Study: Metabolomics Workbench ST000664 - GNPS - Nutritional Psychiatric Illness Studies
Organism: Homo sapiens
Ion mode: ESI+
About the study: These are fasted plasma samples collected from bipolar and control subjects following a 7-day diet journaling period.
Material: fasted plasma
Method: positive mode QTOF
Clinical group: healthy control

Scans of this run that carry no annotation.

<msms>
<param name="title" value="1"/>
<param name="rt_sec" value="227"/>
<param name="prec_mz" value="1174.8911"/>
<x>457.286 458.289 664.517 682.529 755.572 756.569 815.585 816.526 816.593</x>
<int>0.23 0.15 0.03 0.03 0.11 0.21 0.52 0.04 1.00</int>
</msms>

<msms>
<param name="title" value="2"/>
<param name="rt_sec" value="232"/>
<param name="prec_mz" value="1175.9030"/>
<x>457.280 458.287 663.522 681.532 755.567 757.573 815.590 816.590 817.593 1113.873</x>
<int>0.03 0.04 0.07 0.08 1.00 0.04 0.04 0.13 0.20 0.11</int>
</msms>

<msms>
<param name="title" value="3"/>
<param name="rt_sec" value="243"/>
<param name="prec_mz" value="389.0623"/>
<x>116.968 134.978 195.036 371.055 389.066</x>
<int>0.29 0.04 1.00 0.19 0.06</int>
</msms>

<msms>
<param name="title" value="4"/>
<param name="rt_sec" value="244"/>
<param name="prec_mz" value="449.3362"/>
<x>59.062 116.970 255.010 342.305 414.331 449.341</x>
<int>0.99 0.04 0.06 0.04 0.08 1.00</int>
</msms>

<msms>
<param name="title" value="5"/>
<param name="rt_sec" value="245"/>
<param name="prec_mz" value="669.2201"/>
<x>59.062 195.041 475.302 563.224 584.452 669.217</x>
<int>0.34 0.03 0.05 0.03 0.05 1.00</int>
</msms>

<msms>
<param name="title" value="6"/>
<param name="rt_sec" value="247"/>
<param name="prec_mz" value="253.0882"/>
<x>59.063 116.968 134.978 195.036 253.090</x>
<int>0.44 0.64 0.06 1.00 0.11</int>
</msms>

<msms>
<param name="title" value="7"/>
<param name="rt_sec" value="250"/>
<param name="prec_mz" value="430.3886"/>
<x>57.071 98.097 116.110 123.115 156.137 174.148 297.279 309.277 412.372 430.388</x>
<int>0.01 0.01 0.01 0.01 0.03 0.10 0.16 0.02 0.01 1.00</int>
</msms>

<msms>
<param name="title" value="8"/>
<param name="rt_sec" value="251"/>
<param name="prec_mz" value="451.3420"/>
<x>59.063 60.065 347.324 390.970 451.337</x>
<int>1.00 0.18 0.07 0.29 0.61</int>
</msms>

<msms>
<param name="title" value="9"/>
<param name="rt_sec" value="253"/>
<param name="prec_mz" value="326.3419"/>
<x>256.261 326.340</x>
<int>0.13 1.00</int>
</msms>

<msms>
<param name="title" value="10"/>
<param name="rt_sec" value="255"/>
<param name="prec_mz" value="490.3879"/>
<x>100.111 391.282 490.383</x>
<int>1.00 0.05 0.82</int>
</msms>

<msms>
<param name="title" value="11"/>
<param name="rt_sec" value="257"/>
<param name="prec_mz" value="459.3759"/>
<x>59.062 459.380</x>
<int>0.58 1.00</int>
</msms>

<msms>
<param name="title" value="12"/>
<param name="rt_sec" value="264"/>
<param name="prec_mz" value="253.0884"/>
<x>59.062 116.968 134.979 195.035 253.087</x>
<int>0.41 0.68 0.05 1.00 0.12</int>
</msms>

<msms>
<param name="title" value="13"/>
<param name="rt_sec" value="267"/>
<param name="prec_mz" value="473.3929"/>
<x>59.063 134.979 195.037 201.048 237.081 279.095 353.214 413.262 471.870 473.399</x>
<int>1.00 0.04 0.20 0.04 0.09 0.18 0.06 0.09 0.05 0.99</int>
</msms>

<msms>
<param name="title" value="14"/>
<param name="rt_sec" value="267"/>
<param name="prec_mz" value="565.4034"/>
<x>133.102 195.036 283.207 295.203 311.000 329.006 361.253 371.055 427.292 565.404</x>
<int>0.05 0.18 0.07 0.06 0.05 0.15 0.07 0.69 0.05 1.00</int>
</msms>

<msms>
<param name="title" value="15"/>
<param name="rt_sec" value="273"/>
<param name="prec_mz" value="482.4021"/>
<x>89.060 133.084 177.091 177.107 177.118 195.042 283.175 465.369 465.389 482.402</x>
<int>0.13 0.25 0.13 0.06 0.07 0.05 0.64 0.20 0.07 1.00</int>
</msms>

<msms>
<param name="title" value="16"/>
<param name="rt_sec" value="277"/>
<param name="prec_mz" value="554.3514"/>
<x>217.017 360.324 371.104 554.351</x>
<int>1.00 0.06 0.04 0.23</int>
</msms>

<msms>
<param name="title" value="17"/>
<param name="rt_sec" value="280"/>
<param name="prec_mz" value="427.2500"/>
<x>164.985 179.001 180.979 194.995 197.012 247.063 261.081 263.059 329.143 427.250</x>
<int>0.11 0.19 0.03 0.06 0.01 0.10 0.03 0.02 0.02 1.00</int>
</msms>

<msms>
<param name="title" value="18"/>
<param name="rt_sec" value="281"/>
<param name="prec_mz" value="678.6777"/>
<x>304.304 322.316 323.320 338.342 339.344 340.348 341.097 341.355 598.485 678.685</x>
<int>0.11 0.19 0.12 0.65 1.00 0.98 0.55 0.41 0.08 0.80</int>
</msms>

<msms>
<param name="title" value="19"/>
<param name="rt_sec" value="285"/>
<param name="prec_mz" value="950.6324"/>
<x>259.169 599.357 691.342 709.357 747.405 765.417 803.469 821.479 859.537 950.630</x>
<int>0.15 0.05 0.06 0.14 0.06 0.13 0.08 0.12 0.05 1.00</int>
</msms>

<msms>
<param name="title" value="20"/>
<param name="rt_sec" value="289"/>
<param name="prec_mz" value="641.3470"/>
<x>455.128 511.188 512.192 567.251 568.255 623.315 624.318 641.344</x>
<int>0.03 0.10 0.15 0.05 0.14 0.06 1.00 0.15</int>
</msms>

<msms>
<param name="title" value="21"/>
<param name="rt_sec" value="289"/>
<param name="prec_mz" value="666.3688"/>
<x>433.154 509.183 565.246 621.308 666.366</x>
<int>0.03 0.11 0.08 0.99 1.00</int>
</msms>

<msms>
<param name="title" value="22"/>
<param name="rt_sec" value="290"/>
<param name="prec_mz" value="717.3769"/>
<x>97.076 184.074 283.280 498.195 621.326 644.256 644.293 699.583 700.369 717.374</x>
<int>0.50 0.26 0.05 0.04 0.10 0.03 0.17 0.10 0.06 1.00</int>
</msms>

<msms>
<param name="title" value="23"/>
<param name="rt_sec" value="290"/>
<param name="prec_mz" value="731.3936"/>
<x>111.091 184.073 643.278 646.300 673.517 731.390</x>
<int>0.69 0.15 0.05 0.04 0.06 1.00</int>
</msms>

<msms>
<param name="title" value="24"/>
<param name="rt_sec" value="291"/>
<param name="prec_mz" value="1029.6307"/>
<x>621.310 622.314 638.339 639.330 643.287 1029.625</x>
<int>0.08 0.14 0.03 0.06 1.00 0.40</int>
</msms>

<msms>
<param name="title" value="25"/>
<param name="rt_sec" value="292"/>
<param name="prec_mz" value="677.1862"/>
<x>184.072 185.076 185.089</x>
<int>1.00 0.05 0.06</int>
</msms>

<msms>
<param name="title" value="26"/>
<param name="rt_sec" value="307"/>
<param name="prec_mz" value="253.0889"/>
<x>59.063 116.968 134.979 195.036 253.090</x>
<int>0.40 0.67 0.06 1.00 0.10</int>
</msms>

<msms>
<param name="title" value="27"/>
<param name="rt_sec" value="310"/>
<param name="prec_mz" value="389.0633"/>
<x>116.968 134.978 195.036 371.054 389.065</x>
<int>0.30 0.04 1.00 0.21 0.08</int>
</msms>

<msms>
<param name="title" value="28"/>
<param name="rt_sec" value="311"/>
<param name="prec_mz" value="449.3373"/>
<x>59.062 449.343</x>
<int>0.80 1.00</int>
</msms>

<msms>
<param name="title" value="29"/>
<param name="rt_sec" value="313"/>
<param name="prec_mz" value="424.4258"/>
<x>59.062 133.084 230.243 239.150 407.344 424.424</x>
<int>1.00 0.03 0.04 0.08 0.10 0.99</int>
</msms>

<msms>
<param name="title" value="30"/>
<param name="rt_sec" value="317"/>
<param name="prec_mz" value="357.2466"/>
<x>118.920 162.946 222.025 236.240 256.966 264.277 284.264 294.213 348.244 357.249</x>
<int>0.10 0.23 0.08 0.11 0.07 0.09 0.06 0.05 0.47 1.00</int>
</msms>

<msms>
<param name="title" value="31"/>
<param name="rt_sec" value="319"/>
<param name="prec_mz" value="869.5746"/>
<x>184.074 675.544 869.578</x>
<int>0.20 1.00 0.19</int>
</msms>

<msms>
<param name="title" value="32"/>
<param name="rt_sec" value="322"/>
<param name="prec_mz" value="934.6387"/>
<x>471.238 527.299 581.237 637.300 675.352 693.360 731.414 749.424 805.486 934.638</x>
<int>0.08 0.14 0.08 0.12 0.07 0.17 0.11 0.27 0.08 1.00</int>
</msms>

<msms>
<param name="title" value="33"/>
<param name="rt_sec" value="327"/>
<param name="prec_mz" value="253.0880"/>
<x>59.063 116.968 134.979 195.036 253.091</x>
<int>0.34 0.61 0.05 1.00 0.09</int>
</msms>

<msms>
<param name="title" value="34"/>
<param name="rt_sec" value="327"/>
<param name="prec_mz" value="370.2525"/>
<x>118.920 162.946 180.957 222.025 262.244 262.255 262.262 264.272 361.248 370.256</x>
<int>0.05 0.13 0.05 0.10 0.05 0.05 0.04 0.06 0.23 1.00</int>
</msms>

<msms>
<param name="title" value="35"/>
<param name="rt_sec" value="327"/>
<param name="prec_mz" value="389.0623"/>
<x>116.968 134.978 195.036 371.055</x>
<int>0.28 0.04 1.00 0.16</int>
</msms>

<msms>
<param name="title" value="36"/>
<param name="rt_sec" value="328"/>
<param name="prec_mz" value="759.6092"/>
<x>184.073 701.557</x>
<int>0.27 1.00</int>
</msms>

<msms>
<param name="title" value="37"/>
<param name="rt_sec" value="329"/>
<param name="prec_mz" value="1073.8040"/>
<x>184.071 540.469 723.534 723.575 724.547 1073.819</x>
<int>0.06 0.13 1.00 0.03 0.05 0.45</int>
</msms>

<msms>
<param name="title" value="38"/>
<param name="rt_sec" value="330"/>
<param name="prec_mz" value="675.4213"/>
<x>184.073 657.533 675.420</x>
<int>0.77 0.03 1.00</int>
</msms>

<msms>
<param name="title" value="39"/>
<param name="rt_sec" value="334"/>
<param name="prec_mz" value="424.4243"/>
<x>59.062 239.150 355.253 364.257 407.270 407.338 424.426</x>
<int>1.00 0.10 0.03 0.06 0.03 0.09 0.40</int>
</msms>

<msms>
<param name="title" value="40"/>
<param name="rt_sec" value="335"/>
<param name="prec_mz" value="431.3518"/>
<x>116.969 134.978 151.076 165.091 166.094 167.071 195.036 237.083 403.349 413.338</x>
<int>0.13 0.04 0.06 0.09 0.08 0.23 0.57 1.00 0.05 0.05</int>
</msms>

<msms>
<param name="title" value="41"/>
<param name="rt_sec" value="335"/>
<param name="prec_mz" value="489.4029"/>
<x>59.063 195.035 237.083 295.010 295.129 295.155 379.292 431.122 431.354 489.401</x>
<int>0.16 0.05 0.16 0.03 0.03 0.02 0.02 0.03 0.04 1.00</int>
</msms>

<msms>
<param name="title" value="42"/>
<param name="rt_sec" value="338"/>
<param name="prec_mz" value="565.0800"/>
<x>195.037 310.996 329.008 371.054</x>
<int>0.22 0.03 0.10 1.00</int>
</msms>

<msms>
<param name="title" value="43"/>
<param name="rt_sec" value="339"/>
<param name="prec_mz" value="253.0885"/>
<x>59.063 116.968 134.978 195.037</x>
<int>0.37 0.52 0.06 1.00</int>
</msms>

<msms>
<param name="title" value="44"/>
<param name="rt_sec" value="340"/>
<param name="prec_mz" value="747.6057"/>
<x>184.073 689.561 729.612 747.603</x>
<int>0.51 1.00 0.05 0.89</int>
</msms>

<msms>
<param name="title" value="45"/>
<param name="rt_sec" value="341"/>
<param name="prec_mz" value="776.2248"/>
<x>184.072 341.016 355.068 371.102 429.091 445.124 593.450 717.448 754.545 776.230</x>
<int>0.25 0.15 0.28 0.23 0.18 0.19 1.00 0.91 0.18 0.83</int>
</msms>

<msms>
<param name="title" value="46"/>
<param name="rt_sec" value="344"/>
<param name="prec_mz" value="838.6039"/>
<x>184.073 578.520 753.525 780.551 838.607</x>
<int>0.13 0.07 0.08 1.00 0.19</int>
</msms>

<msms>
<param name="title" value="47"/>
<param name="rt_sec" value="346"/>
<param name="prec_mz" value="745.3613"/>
<x>116.968 184.071 184.083 195.035 554.494 730.544 736.544 737.560 742.525 745.352</x>
<int>0.07 0.23 0.07 1.00 0.20 0.23 0.09 0.34 0.18 0.93</int>
</msms>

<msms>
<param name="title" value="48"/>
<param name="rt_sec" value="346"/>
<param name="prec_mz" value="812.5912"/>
<x>184.073 627.537 754.535 812.597</x>
<int>0.15 0.04 1.00 0.40</int>
</msms>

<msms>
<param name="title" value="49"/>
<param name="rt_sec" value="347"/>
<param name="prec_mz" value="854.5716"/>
<x>184.074 577.518 837.549 854.568</x>
<int>0.14 0.58 0.08 1.00</int>
</msms>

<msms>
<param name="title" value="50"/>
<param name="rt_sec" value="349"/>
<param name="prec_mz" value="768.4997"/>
<x>162.955 184.072 569.485 579.518 585.421 627.510 709.417 752.508 766.063 768.490</x>
<int>0.02 0.48 0.02 0.08 0.02 0.03 0.27 0.03 0.03 1.00</int>
</msms>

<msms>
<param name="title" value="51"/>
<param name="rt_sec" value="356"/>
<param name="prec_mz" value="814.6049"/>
<x>184.074 756.552 814.602</x>
<int>0.13 1.00 0.17</int>
</msms>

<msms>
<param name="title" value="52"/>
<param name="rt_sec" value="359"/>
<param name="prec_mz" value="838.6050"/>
<x>184.074 780.553 838.607</x>
<int>0.12 1.00 0.14</int>
</msms>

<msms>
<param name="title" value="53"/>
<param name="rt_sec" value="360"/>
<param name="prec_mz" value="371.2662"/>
<x>116.967 118.922 162.946 180.957 195.036 222.025 264.267 268.261 362.262 371.267</x>
<int>0.05 0.04 0.26 0.06 0.12 0.04 0.15 0.05 0.32 1.00</int>
</msms>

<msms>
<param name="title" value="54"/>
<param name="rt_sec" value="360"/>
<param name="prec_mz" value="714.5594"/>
<x>184.072 542.488 573.482 666.482 685.030 703.570 704.563</x>
<int>0.34 0.26 0.45 0.37 0.03 1.00 0.03</int>
</msms>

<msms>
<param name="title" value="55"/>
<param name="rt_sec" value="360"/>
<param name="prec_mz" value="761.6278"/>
<x>184.073 703.571 761.621</x>
<int>0.28 1.00 0.12</int>
</msms>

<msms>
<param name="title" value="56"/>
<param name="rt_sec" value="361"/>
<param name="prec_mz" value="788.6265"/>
<x>124.999 184.073 361.270 603.531 647.500 730.534 770.622 780.540 780.573 788.620</x>
<int>0.01 0.27 0.01 0.12 0.09 0.27 0.01 0.01 0.01 1.00</int>
</msms>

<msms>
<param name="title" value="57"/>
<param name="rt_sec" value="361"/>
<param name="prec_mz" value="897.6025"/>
<x>184.073 703.571 897.600</x>
<int>0.18 1.00 0.17</int>
</msms>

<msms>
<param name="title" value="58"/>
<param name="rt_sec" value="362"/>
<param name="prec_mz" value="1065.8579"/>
<x>184.072 666.470 703.566 725.524 725.560 829.557 1065.849</x>
<int>0.16 0.18 1.00 0.10 0.61 0.04 0.57</int>
</msms>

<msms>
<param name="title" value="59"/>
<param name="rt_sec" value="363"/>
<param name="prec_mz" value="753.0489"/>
<x>184.074 666.484 693.443 703.563 704.581 705.580 706.511 706.543 725.549 753.046</x>
<int>0.88 0.27 0.17 0.89 0.27 0.25 0.13 0.44 1.00 0.23</int>
</msms>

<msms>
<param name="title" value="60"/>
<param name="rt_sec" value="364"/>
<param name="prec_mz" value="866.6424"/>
<x>184.073 807.570 808.571</x>
<int>0.09 0.13 1.00</int>
</msms>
